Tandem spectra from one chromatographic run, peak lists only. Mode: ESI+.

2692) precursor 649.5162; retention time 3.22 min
(81.068 | 100)
(247.244 | 100)
(265.257 | 100)

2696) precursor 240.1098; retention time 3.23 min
(120.079 | 100)
(121.083 | 33)
(122.091 | 67)

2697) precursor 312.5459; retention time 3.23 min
(80.946 | 20)
(91.057 | 20)
(136.061 | 40)
(180.077 | 100)
(180.085 | 100)

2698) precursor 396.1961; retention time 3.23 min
(74.094 | 100)

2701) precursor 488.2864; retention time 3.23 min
(445.229 | 100)

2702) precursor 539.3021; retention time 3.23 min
(104.103 | 50)
(136.061 | 100)
(184.073 | 100)
(185.967 | 50)
(493.126 | 50)
(503.285 | 50)

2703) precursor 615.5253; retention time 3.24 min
(615.300 | 100)
(615.346 | 100)
(615.517 | 100)
(615.537 | 100)
(615.565 | 100)

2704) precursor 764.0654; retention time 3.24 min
(764.145 | 100)
(764.211 | 100)
(764.541 | 100)

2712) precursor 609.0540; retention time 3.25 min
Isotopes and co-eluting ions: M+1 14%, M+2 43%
(288.041 | 100)
(549.286 | 100)

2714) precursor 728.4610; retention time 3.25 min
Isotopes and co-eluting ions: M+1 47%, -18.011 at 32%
(728.450 | 82)
(728.476 | 100)
(728.526 | 14)

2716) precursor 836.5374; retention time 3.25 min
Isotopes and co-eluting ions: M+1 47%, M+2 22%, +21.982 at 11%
(651.533 | 100)
(836.526 | 18)

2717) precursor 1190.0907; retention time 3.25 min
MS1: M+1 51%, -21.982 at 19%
(651.497 | 50)
(868.073 | 100)
(870.065 | 50)
(871.010 | 50)
(871.102 | 50)
(872.048 | 50)
(872.089 | 50)
(1190.106 | 50)

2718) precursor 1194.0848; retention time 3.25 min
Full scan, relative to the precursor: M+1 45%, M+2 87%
(872.056 | 100)
(872.072 | 50)
(873.098 | 50)
(874.041 | 50)
(874.086 | 100)
(876.015 | 50)
(876.073 | 100)
(898.572 | 50)

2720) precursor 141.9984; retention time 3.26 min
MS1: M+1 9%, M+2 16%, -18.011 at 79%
(44.050 | 80)
(62.010 | 100)

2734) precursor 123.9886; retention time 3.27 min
(42.034 | 100)
(62.007 | 25)
(83.000 | 25)
(83.063 | 50)

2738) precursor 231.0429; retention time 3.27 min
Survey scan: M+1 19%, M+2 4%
(43.019 | 54)
(58.990 | 18)
(59.005 | 18)
(73.010 | 18)
(76.036 | 18)
(86.008 | 100)
(86.988 | 36)
(88.021 | 18)
(116.021 | 54)
(128.011 | 72)
(128.022 | 54)
(143.026 | 36)
(155.988 | 54)
(185.033 | 36)

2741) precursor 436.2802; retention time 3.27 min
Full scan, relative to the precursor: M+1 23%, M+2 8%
(44.050 | 100)

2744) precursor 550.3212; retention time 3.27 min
(86.096 | 33)
(88.059 | 33)
(144.102 | 33)
(177.036 | 33)
(179.055 | 33)
(184.067 | 33)
(232.043 | 33)
(259.109 | 100)
(277.121 | 67)
(283.059 | 33)
(285.041 | 33)
(336.071 | 67)
(338.047 | 67)
(497.059 | 67)

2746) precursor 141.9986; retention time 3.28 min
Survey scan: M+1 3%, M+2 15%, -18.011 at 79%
(44.051 | 100)
(62.007 | 100)

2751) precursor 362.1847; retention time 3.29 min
(84.054 | 100)
(93.053 | 33)
(95.081 | 33)
(104.050 | 33)
(130.086 | 33)
(172.097 | 33)
(172.108 | 33)
(185.957 | 33)
(230.103 | 33)
(299.121 | 67)

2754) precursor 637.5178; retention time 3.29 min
(67.050 | 20)
(99.109 | 20)
(133.083 | 20)
(184.076 | 20)
(339.288 | 40)
(623.508 | 40)
(637.509 | 100)

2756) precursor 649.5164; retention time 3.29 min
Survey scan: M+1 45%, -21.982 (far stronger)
(83.085 | 7)
(91.053 | 4)
(93.064 | 4)
(95.089 | 11)
(107.082 | 4)
(109.104 | 4)
(119.081 | 4)
(123.111 | 4)
(131.087 | 4)
(135.122 | 4)
(145.099 | 7)
(265.241 | 7)
(339.298 | 7)
(649.511 | 100)

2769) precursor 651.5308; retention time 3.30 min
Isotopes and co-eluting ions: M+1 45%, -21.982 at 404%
(67.056 | 3)
(71.084 | 3)
(81.067 | 3)
(83.085 | 3)
(85.100 | 3)
(91.053 | 3)
(95.079 | 3)
(97.098 | 3)
(105.067 | 3)
(107.079 | 3)
(131.084 | 7)
(147.118 | 7)
(649.501 | 7)
(651.526 | 100)

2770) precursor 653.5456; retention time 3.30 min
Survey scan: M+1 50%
(67.050 | 3)
(81.066 | 3)
(97.103 | 3)
(99.113 | 3)
(105.070 | 6)
(109.092 | 3)
(111.109 | 3)
(119.083 | 6)
(119.092 | 3)
(137.129 | 9)
(201.165 | 6)
(367.321 | 9)
(651.530 | 17)
(653.555 | 100)

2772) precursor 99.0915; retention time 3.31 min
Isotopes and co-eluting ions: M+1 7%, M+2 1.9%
(42.035 | 20)
(55.052 | 40)
(81.043 | 20)
(82.062 | 40)
(99.094 | 100)

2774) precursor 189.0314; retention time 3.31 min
(83.049 | 33)
(85.038 | 100)
(107.053 | 33)
(113.033 | 100)
(160.071 | 33)

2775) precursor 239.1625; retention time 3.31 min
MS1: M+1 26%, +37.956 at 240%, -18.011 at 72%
(87.042 | 33)
(89.062 | 33)
(108.047 | 33)
(120.076 | 33)
(121.083 | 100)

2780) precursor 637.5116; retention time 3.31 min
(121.097 | 20)
(341.313 | 20)
(615.486 | 20)
(615.555 | 20)
(637.513 | 100)

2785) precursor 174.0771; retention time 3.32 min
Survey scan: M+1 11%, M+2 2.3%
(43.056 | 15)
(86.101 | 30)
(93.046 | 45)
(103.026 | 30)
(103.035 | 30)
(120.059 | 60)
(130.048 | 45)
(130.064 | 30)
(133.054 | 30)
(147.064 | 45)
(147.079 | 45)
(157.047 | 100)
(159.052 | 60)
(172.064 | 30)

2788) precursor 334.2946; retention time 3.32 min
(44.050 | 100)
(69.067 | 100)
(84.075 | 50)
(104.047 | 50)
(104.053 | 50)
(130.061 | 100)
(254.238 | 50)
(254.251 | 50)
(280.245 | 50)
(280.257 | 100)
(298.280 | 100)
(316.280 | 100)

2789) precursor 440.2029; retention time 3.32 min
(86.092 | 20)
(98.919 | 20)
(99.045 | 20)
(104.107 | 40)
(136.056 | 20)
(159.087 | 20)
(184.065 | 100)
(268.250 | 20)
(299.242 | 20)

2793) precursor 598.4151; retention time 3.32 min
(69.066 | 33)
(89.076 | 67)
(95.085 | 67)
(200.095 | 100)
(243.138 | 67)
(260.158 | 67)
(312.269 | 67)
(313.286 | 67)
(314.172 | 67)
(331.194 | 67)
(339.247 | 67)
(339.267 | 67)
(339.296 | 67)
(467.340 | 67)

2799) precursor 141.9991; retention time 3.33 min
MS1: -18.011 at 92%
(44.046 | 20)
(61.013 | 10)
(62.004 | 100)

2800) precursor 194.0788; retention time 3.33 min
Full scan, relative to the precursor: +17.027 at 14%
(91.058 | 100)

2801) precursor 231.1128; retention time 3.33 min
(43.018 | 22)
(58.993 | 11)
(61.009 | 11)
(84.041 | 11)
(86.004 | 100)
(88.022 | 11)
(101.055 | 11)
(116.016 | 55)
(128.022 | 33)
(132.076 | 22)
(143.026 | 33)
(155.979 | 11)
(159.084 | 22)
(185.029 | 11)

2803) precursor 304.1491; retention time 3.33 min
(140.078 | 100)
(140.092 | 75)
(154.058 | 25)
(154.067 | 25)
(226.957 | 25)

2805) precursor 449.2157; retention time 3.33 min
(67.055 | 33)
(70.062 | 33)
(181.027 | 33)
(181.048 | 33)
(240.139 | 33)
(255.206 | 67)
(263.131 | 67)
(285.053 | 33)
(302.144 | 33)
(308.284 | 100)
(308.316 | 33)

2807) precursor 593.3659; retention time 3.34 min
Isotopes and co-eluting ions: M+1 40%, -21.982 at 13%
(161.121 | 25)
(255.204 | 100)
(273.209 | 25)
(273.235 | 25)
(449.238 | 75)

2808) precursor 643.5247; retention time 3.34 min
(81.071 | 7)
(341.302 | 7)
(355.293 | 7)
(502.062 | 7)
(554.041 | 7)
(555.064 | 7)
(643.523 | 100)

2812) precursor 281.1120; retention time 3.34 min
(92.045 | 6)
(120.042 | 100)
(136.058 | 6)

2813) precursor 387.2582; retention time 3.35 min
(86.095 | 100)
(136.055 | 100)
(144.105 | 100)
(146.058 | 100)
(161.123 | 100)
(162.030 | 100)
(217.085 | 100)
(369.248 | 100)

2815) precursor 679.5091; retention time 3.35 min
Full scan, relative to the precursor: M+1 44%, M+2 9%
(661.459 | 100)
(661.470 | 100)
(661.524 | 100)
(661.553 | 50)
(677.369 | 50)

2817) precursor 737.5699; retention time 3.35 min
(679.474 | 100)
(679.518 | 100)

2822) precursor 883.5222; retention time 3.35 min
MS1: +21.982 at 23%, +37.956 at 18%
(283.009 | 12)
(578.504 | 12)
(603.537 | 12)
(605.534 | 12)
(606.534 | 12)
(606.555 | 12)
(623.505 | 24)
(627.275 | 12)
(883.521 | 100)

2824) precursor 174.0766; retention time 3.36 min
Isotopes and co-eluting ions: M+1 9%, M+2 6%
(44.048 | 20)
(78.034 | 20)
(93.045 | 60)
(120.054 | 100)
(120.067 | 80)
(130.045 | 80)
(130.069 | 40)
(132.049 | 60)
(133.057 | 40)
(147.067 | 80)
(157.057 | 60)
(159.048 | 40)
(159.061 | 80)
(172.059 | 40)

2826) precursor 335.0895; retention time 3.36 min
(68.047 | 12)
(84.042 | 12)
(98.982 | 12)
(100.019 | 100)
(144.063 | 12)
(149.013 | 12)
(157.038 | 12)
(176.069 | 24)
(203.035 | 12)
(281.263 | 12)

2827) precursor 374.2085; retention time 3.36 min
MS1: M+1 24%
(79.049 | 25)
(86.095 | 25)
(136.060 | 25)
(196.148 | 25)
(196.168 | 50)
(196.183 | 25)
(237.120 | 25)
(237.137 | 25)
(254.166 | 100)
(271.191 | 25)
(282.148 | 25)
(301.137 | 25)
(340.146 | 25)
(357.171 | 25)

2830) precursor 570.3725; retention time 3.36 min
(89.054 | 13)
(133.085 | 13)
(177.114 | 13)
(184.071 | 100)
(570.368 | 39)

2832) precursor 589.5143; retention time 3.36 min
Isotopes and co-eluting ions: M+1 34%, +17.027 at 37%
(57.068 | 4)
(67.055 | 7)
(69.069 | 4)
(71.086 | 4)
(83.085 | 4)
(97.102 | 7)
(109.108 | 7)
(111.118 | 7)
(121.096 | 7)
(135.120 | 7)
(251.247 | 7)
(313.266 | 7)
(587.653 | 7)
(589.511 | 100)

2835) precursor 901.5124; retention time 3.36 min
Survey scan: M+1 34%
(298.980 | 9)
(641.519 | 9)
(641.561 | 17)
(901.503 | 100)

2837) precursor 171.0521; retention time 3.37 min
(55.058 | 100)
(56.063 | 50)
(69.014 | 100)
(83.048 | 50)
(111.031 | 50)
(135.060 | 50)

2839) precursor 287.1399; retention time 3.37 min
(73.033 | 100)
(73.039 | 100)

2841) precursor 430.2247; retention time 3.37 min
(141.106 | 100)
(210.178 | 100)

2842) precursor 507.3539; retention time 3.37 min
(184.072 | 100)
(184.086 | 50)

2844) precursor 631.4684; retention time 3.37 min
(81.066 | 17)
(95.078 | 17)
(237.219 | 17)
(341.300 | 33)
(341.318 | 17)
(575.466 | 17)
(575.523 | 100)
(631.460 | 17)

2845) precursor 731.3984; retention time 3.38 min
(184.067 | 100)
(184.082 | 100)
(607.067 | 50)

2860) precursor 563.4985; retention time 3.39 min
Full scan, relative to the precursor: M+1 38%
(57.070 | 100)
(163.138 | 50)
(549.477 | 100)
(549.496 | 50)

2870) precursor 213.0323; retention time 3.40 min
(43.054 | 50)
(55.052 | 50)
(120.076 | 100)
(120.086 | 100)

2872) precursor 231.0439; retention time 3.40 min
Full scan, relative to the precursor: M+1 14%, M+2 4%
(43.018 | 16)
(58.997 | 16)
(61.009 | 7)
(73.012 | 5)
(86.005 | 100)
(86.988 | 9)
(114.004 | 5)
(116.015 | 34)
(128.014 | 29)
(132.078 | 9)
(143.027 | 17)
(155.992 | 13)
(159.091 | 17)
(185.035 | 9)

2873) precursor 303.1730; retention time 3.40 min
(61.010 | 100)
(86.001 | 100)
(137.041 | 100)
(142.063 | 100)
(144.080 | 100)
(146.057 | 100)
(182.152 | 100)
(189.065 | 100)
(223.108 | 100)
(240.124 | 100)
(240.141 | 100)
(257.165 | 100)

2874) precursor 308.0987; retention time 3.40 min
(72.079 | 33)
(122.983 | 33)
(122.991 | 100)
(194.028 | 33)
(262.104 | 33)

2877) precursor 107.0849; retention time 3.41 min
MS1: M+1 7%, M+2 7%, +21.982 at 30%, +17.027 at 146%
(51.022 | 33)
(77.038 | 100)
(79.050 | 33)
(86.096 | 33)

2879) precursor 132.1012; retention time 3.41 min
(44.051 | 67)
(77.036 | 33)
(77.043 | 67)
(79.058 | 33)
(91.053 | 33)
(117.048 | 33)
(117.063 | 100)

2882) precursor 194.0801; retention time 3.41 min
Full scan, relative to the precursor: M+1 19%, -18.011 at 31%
(65.038 | 8)
(76.040 | 15)
(76.046 | 4)
(91.051 | 100)
(103.040 | 4)
(103.056 | 4)
(107.053 | 4)
(120.083 | 4)
(135.092 | 8)
(148.108 | 4)

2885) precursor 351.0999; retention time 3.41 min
(132.080 | 100)
(159.085 | 100)
(160.069 | 100)
(183.027 | 100)
(187.086 | 100)

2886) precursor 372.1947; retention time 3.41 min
(136.058 | 100)
(136.073 | 33)
(194.163 | 33)
(252.145 | 33)
(252.160 | 33)

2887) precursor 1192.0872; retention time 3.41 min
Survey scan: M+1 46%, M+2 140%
(815.080 | 50)
(817.099 | 100)
(818.996 | 50)
(819.052 | 100)
(819.088 | 100)
(821.125 | 50)
(870.027 | 50)
(870.052 | 50)
(870.077 | 50)
(870.102 | 100)
(872.026 | 100)
(872.076 | 100)
(874.069 | 100)
(925.053 | 100)

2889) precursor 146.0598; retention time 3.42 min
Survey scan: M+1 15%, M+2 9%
(65.035 | 50)
(72.081 | 100)
(91.057 | 100)
(117.057 | 50)
(118.067 | 50)

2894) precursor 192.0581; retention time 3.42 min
(67.028 | 13)
(80.017 | 6)
(87.024 | 6)
(91.047 | 6)
(91.057 | 6)
(92.026 | 6)
(94.036 | 13)
(118.064 | 13)
(119.035 | 26)
(122.031 | 19)
(146.060 | 100)
(147.031 | 41)
(149.047 | 19)
(175.024 | 13)

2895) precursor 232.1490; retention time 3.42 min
(43.020 | 11)
(70.067 | 11)
(86.005 | 17)
(87.006 | 6)
(117.025 | 11)
(129.015 | 11)
(133.084 | 28)
(144.026 | 17)
(156.985 | 11)
(156.996 | 23)
(160.078 | 28)
(160.099 | 11)
(161.080 | 100)
(175.100 | 11)

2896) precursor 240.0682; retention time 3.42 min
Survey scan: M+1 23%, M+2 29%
(107.047 | 100)
(151.009 | 100)
(151.021 | 100)
(232.162 | 100)

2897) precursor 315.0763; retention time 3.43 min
(80.942 | 100)
(82.944 | 100)
(227.116 | 50)
(240.076 | 50)
(240.098 | 50)
(255.101 | 50)
(255.114 | 100)
(255.130 | 50)
(297.107 | 50)

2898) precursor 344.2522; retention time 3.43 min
(72.079 | 33)
(73.037 | 67)
(86.094 | 100)
(185.153 | 33)

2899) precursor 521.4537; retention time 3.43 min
(71.046 | 100)
(110.067 | 100)

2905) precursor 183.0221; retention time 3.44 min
(43.019 | 25)
(71.048 | 25)
(83.993 | 25)
(98.983 | 100)
(105.027 | 25)
(111.985 | 50)
(154.003 | 75)

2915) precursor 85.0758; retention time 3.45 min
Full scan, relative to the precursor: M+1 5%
(42.034 | 50)
(85.078 | 100)

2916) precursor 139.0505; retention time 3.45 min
(42.034 | 100)
(112.040 | 100)

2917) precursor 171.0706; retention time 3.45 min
(55.057 | 50)
(85.041 | 100)
(95.047 | 50)
(111.078 | 50)
(125.068 | 50)

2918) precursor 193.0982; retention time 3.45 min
(147.055 | 100)
(147.069 | 50)
(148.031 | 100)
(150.040 | 50)

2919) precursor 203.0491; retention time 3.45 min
(70.060 | 50)
(100.020 | 50)
(130.061 | 100)
(157.071 | 100)

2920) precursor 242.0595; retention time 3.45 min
(43.019 | 100)
(81.042 | 100)
(83.063 | 100)
(95.054 | 100)

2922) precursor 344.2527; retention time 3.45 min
(71.036 | 33)
(72.080 | 67)
(72.087 | 33)
(73.033 | 33)
(86.094 | 100)
(89.054 | 33)
(90.063 | 67)
(301.090 | 33)

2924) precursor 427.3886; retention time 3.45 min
(72.082 | 50)
(96.923 | 50)
(160.037 | 50)
(184.072 | 50)
(217.068 | 100)
(220.041 | 50)
(250.107 | 100)
(367.358 | 100)
(410.333 | 50)
(410.370 | 100)
(427.389 | 100)

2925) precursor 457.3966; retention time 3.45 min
(398.330 | 20)
(457.396 | 100)

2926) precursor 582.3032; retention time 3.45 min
(565.110 | 100)

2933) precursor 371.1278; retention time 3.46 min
(80.942 | 50)
(119.072 | 50)
(121.065 | 50)
(136.054 | 50)
(136.066 | 100)
(137.053 | 50)

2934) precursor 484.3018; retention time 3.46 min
(137.040 | 50)
(184.086 | 100)
(484.297 | 100)

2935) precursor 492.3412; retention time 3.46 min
(44.051 | 100)
(338.336 | 100)
(338.359 | 100)

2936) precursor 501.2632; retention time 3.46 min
(179.034 | 100)

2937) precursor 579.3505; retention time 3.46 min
(137.046 | 50)
(286.043 | 50)
(579.353 | 100)

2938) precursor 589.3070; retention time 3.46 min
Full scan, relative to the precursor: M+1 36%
(137.041 | 11)
(229.121 | 11)
(326.165 | 6)
(435.122 | 6)
(453.118 | 6)
(589.315 | 100)

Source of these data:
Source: Homo sapiens
Instrument: ABI Sciex 6600 TripleTOF
This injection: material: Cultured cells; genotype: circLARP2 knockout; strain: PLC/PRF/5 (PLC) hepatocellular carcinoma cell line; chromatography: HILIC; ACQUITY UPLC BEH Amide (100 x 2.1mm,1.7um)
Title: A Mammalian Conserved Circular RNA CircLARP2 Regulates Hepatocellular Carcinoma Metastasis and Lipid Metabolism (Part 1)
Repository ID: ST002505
